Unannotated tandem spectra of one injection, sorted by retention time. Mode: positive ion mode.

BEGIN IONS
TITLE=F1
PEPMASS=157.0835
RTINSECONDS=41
92.946 4
98.976 5
115.965 10
125.061 6
131.974 4
135.009 5
150.973 6
151.976 5
157.081 100
END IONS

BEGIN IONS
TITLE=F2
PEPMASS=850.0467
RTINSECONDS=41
245.935 13
296.981 6
335.957 8
563.984 7
656.970 7
675.997 6
751.060 6
807.996 100
808.993 19
850.044 22
END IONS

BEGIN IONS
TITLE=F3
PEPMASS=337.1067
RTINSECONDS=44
82.060 10
98.069 9
170.084 8
177.019 13
178.017 10
244.013 9
259.084 10
315.172 11
335.239 8
337.103 100
END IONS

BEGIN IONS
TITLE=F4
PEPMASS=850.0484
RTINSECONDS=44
228.911 14
243.940 20
245.933 23
299.914 16
471.967 16
523.951 14
649.581 13
808.004 100
809.003 30
850.052 19
END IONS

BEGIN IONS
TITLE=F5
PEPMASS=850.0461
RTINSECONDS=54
142.944 9
212.917 10
227.931 9
228.910 8
246.911 12
675.988 13
808.002 100
808.992 16
810.013 10
850.051 20
END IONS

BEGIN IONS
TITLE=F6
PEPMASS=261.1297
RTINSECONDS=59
131.001 11
134.978 7
160.062 10
215.154 12
234.975 5
237.002 6
254.942 7
261.132 100
END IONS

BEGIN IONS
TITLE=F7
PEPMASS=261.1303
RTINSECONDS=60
124.085 9
155.974 9
179.944 8
247.135 13
261.130 100
END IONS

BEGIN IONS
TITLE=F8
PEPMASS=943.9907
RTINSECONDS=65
321.235 10
515.192 9
519.046 8
546.933 11
569.983 8
574.882 11
578.979 9
600.772 9
690.933 12
943.990 100
END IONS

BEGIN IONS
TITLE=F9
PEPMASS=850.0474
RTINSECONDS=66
245.937 11
246.924 7
247.935 13
451.957 8
675.988 12
749.346 6
807.882 6
807.996 100
809.003 17
850.053 11
END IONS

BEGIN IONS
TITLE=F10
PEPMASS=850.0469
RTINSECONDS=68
122.992 8
187.943 8
212.914 15
319.926 13
352.990 8
554.690 8
675.960 19
694.020 9
807.997 100
809.004 12
END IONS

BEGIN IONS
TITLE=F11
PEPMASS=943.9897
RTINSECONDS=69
232.161 6
234.959 8
407.108 8
413.130 7
445.534 7
535.470 12
611.779 6
672.903 8
746.852 6
943.992 100
END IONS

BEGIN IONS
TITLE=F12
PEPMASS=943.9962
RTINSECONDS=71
248.924 6
305.697 12
366.135 6
423.140 9
452.014 9
660.000 7
754.781 6
764.817 7
902.001 11
943.997 100
END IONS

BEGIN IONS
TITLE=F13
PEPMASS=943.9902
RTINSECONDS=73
322.089 12
354.895 9
410.062 11
470.016 9
718.035 10
745.507 11
762.359 12
922.011 11
940.979 10
943.985 100
END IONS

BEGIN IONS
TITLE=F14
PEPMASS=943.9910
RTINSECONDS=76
220.982 10
378.873 8
406.991 11
627.857 13
640.682 8
660.918 15
713.508 11
722.073 8
802.502 10
943.989 100
END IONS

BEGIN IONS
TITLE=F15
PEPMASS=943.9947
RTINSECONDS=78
129.056 10
235.974 7
382.832 11
402.739 7
412.835 7
437.198 7
587.398 9
641.974 7
875.612 6
943.990 100
END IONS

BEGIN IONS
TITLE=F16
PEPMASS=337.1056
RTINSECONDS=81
83.046 7
167.078 5
173.107 5
212.963 8
226.971 7
238.104 7
245.077 7
279.113 6
315.072 9
337.107 100
END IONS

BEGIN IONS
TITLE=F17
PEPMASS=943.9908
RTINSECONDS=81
347.130 13
416.701 8
442.767 8
491.813 11
770.940 8
789.900 9
816.504 12
826.537 7
857.683 10
943.992 100
END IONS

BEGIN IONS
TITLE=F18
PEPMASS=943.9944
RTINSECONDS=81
456.942 10
499.843 8
565.971 9
566.977 8
570.862 9
748.992 9
855.854 10
901.980 9
941.003 13
943.988 100
END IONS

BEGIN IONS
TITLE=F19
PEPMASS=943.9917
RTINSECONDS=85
192.140 5
195.008 6
253.120 9
348.108 5
353.212 6
357.866 9
393.060 5
717.435 7
725.068 5
943.989 100
END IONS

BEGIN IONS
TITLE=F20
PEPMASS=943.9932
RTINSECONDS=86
82.944 13
258.920 10
265.139 7
341.933 11
403.974 14
443.054 8
531.991 6
701.522 8
923.915 8
943.987 100
END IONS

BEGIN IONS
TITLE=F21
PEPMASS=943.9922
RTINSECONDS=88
250.908 5
253.025 5
268.128 6
385.896 5
413.887 5
423.108 5
425.887 7
586.526 5
814.746 5
943.990 100
END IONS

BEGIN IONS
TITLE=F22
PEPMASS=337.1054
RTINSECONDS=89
236.956 5
247.070 4
254.077 5
255.931 4
282.876 5
318.131 6
320.125 5
325.007 4
335.217 12
337.104 100
END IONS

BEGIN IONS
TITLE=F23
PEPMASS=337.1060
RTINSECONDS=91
223.058 12
237.837 7
239.088 8
274.934 9
298.946 5
317.062 12
325.767 11
335.181 9
337.107 100
END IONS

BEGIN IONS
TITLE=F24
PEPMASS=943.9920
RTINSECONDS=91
251.953 9
290.880 11
352.984 10
530.761 10
613.430 10
709.848 10
750.140 10
786.357 11
860.700 10
943.989 100
END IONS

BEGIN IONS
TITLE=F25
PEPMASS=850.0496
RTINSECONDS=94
175.990 12
238.983 9
243.942 15
245.937 10
246.933 9
248.913 10
655.975 14
675.978 14
808.007 100
809.011 22
END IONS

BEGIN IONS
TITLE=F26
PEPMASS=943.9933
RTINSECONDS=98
245.939 8
393.395 7
393.898 8
439.013 10
463.140 8
539.750 7
565.979 8
603.979 8
670.937 10
943.993 100
END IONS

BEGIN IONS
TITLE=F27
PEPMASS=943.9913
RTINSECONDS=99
334.004 8
356.874 7
364.797 7
380.910 10
449.217 9
499.914 8
536.817 9
701.712 8
865.673 7
943.993 100
END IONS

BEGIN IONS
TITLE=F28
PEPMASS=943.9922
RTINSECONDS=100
185.945 9
234.950 7
360.897 8
370.986 6
474.826 6
481.864 7
662.071 7
829.406 9
940.971 8
943.988 100
END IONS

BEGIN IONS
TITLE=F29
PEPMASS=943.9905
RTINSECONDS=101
124.035 13
198.108 9
219.054 9
228.912 8
406.952 10
412.016 8
701.924 9
784.429 11
905.025 8
943.992 100
END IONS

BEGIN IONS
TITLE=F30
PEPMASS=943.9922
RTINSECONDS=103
319.233 6
380.986 6
418.798 8
474.062 7
578.366 10
703.178 7
708.429 6
745.741 10
815.879 7
943.989 100
END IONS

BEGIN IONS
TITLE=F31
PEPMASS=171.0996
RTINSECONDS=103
111.079 11
125.095 9
130.008 8
130.033 12
131.005 11
148.983 11
150.010 11
165.047 5
167.017 12
171.099 100
END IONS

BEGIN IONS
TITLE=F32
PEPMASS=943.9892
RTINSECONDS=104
80.950 9
216.892 9
232.921 13
329.040 10
400.390 11
445.716 11
474.905 10
550.822 10
940.986 10
943.986 100
END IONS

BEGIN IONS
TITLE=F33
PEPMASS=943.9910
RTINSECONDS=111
345.806 15
365.140 10
444.735 11
514.954 15
557.104 10
568.911 14
711.908 15
716.594 10
728.200 12
944.002 100
END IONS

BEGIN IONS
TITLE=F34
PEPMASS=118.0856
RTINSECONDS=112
118.087 100
END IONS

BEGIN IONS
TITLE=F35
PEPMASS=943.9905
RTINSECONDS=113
80.948 6
256.968 7
395.485 8
454.889 5
507.993 7
565.884 7
794.939 12
804.966 7
941.971 6
943.988 100
END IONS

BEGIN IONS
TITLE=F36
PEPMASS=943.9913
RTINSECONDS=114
229.955 10
236.963 7
341.942 8
516.745 7
657.947 8
772.839 11
903.026 7
941.017 7
941.492 16
943.992 100
END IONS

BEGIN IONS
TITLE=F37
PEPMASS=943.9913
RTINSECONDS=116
129.103 7
319.935 6
410.783 6
481.505 7
498.485 10
548.758 9
657.962 9
680.796 6
769.082 10
943.994 100
END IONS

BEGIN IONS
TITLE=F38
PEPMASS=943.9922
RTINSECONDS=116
232.119 6
341.064 5
447.005 15
637.037 7
697.713 9
788.724 9
790.061 6
943.982 100
END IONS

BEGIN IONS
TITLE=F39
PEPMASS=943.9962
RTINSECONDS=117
202.914 9
217.960 10
336.085 11
409.843 12
417.457 11
498.487 12
647.850 9
693.965 19
779.255 12
943.995 100
END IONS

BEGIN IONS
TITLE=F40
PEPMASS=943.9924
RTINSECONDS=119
245.945 10
397.662 7
475.834 10
482.118 13
597.308 11
600.038 9
672.129 6
784.402 10
789.383 8
943.992 100
END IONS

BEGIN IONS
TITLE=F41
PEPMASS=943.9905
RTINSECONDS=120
145.026 7
501.943 9
644.020 8
679.830 7
751.416 6
800.355 6
807.552 14
941.012 10
941.943 6
943.989 100
END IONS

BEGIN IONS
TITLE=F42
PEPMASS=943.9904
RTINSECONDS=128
287.077 14
296.990 16
320.939 14
348.988 12
357.047 10
413.903 10
552.456 14
745.882 11
750.884 11
943.996 100
END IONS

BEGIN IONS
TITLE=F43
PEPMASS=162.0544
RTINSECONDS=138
102.952 10
116.050 14
116.967 9
134.060 6
139.979 5
145.043 10
150.026 13
162.053 100
END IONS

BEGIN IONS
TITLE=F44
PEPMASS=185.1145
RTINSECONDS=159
98.977 11
102.031 6
126.960 8
129.056 10
134.027 7
140.111 8
147.038 11
163.115 12
164.035 8
185.115 100
END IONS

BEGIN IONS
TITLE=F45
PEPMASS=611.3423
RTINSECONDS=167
211.125 20
301.162 16
343.170 33
344.172 30
345.177 16
467.250 22
468.246 100
591.316 21
593.336 52
611.345 46
END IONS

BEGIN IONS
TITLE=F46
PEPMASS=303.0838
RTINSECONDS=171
131.089 12
196.083 13
199.151 14
256.135 22
257.100 12
260.107 14
268.166 11
283.177 12
288.114 13
303.084 100
END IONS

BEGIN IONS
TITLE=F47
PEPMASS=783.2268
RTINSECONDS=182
151.040 3
212.067 3
241.044 3
287.091 3
389.198 3
395.111 100
396.114 32
411.104 51
412.103 6
530.132 3
END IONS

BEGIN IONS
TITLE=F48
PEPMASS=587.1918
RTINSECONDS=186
137.058 20
151.040 85
299.138 100
333.187 16
346.191 32
406.211 19
463.139 25
464.220 24
466.238 60
587.192 27
END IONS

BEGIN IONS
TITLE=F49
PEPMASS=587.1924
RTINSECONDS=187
147.045 24
151.039 100
299.140 24
319.105 17
346.194 21
417.135 18
463.142 21
464.146 15
466.247 17
587.187 48
END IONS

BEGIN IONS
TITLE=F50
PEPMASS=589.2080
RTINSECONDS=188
137.060 43
151.039 100
203.072 32
205.077 18
265.080 23
311.097 25
321.116 30
419.148 21
553.178 20
587.189 22
END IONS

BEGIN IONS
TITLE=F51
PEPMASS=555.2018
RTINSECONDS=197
137.059 44
147.042 23
175.036 25
239.091 25
315.100 23
321.112 53
321.145 23
413.141 30
431.148 100
432.152 37
END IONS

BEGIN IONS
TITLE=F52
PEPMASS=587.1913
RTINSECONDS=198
111.044 17
151.039 100
152.039 19
167.089 20
195.080 18
223.075 19
255.099 34
283.096 40
391.150 16
407.148 45
END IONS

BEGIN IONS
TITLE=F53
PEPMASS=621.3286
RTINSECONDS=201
299.145 32
301.154 18
333.185 16
346.196 39
406.213 15
464.220 37
465.226 16
587.283 19
589.299 100
590.307 20
END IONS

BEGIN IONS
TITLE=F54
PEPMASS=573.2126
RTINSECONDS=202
122.040 24
129.069 25
137.059 100
141.058 20
151.038 72
187.080 20
219.077 28
259.099 37
347.132 28
421.172 28
END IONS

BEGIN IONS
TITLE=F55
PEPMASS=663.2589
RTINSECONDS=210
137.060 100
151.040 65
191.066 21
237.091 20
248.083 20
291.098 18
297.115 37
321.112 26
335.130 20
483.187 21
END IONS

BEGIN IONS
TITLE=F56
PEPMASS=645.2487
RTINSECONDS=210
137.059 23
201.089 14
265.085 9
282.089 9
297.112 100
298.115 18
321.113 12
335.127 17
521.194 19
645.252 20
END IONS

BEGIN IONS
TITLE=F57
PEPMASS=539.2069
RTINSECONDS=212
137.060 100
151.040 66
175.074 60
191.069 86
317.116 31
321.111 43
333.111 36
347.125 43
349.143 47
511.210 24
END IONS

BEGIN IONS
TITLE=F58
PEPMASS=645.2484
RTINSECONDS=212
137.059 43
175.074 16
187.077 15
201.091 14
237.093 13
297.113 100
298.119 26
303.102 15
321.111 21
333.112 16
END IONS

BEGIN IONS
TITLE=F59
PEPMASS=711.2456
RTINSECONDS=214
137.060 15
151.040 100
152.041 8
321.110 6
339.097 7
367.154 45
368.096 6
368.144 13
368.165 11
481.168 7
END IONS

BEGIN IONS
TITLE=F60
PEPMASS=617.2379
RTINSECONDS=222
122.033 22
137.059 57
151.038 100
171.045 27
196.089 23
221.063 24
429.136 31
447.133 33
463.181 27
617.240 96
END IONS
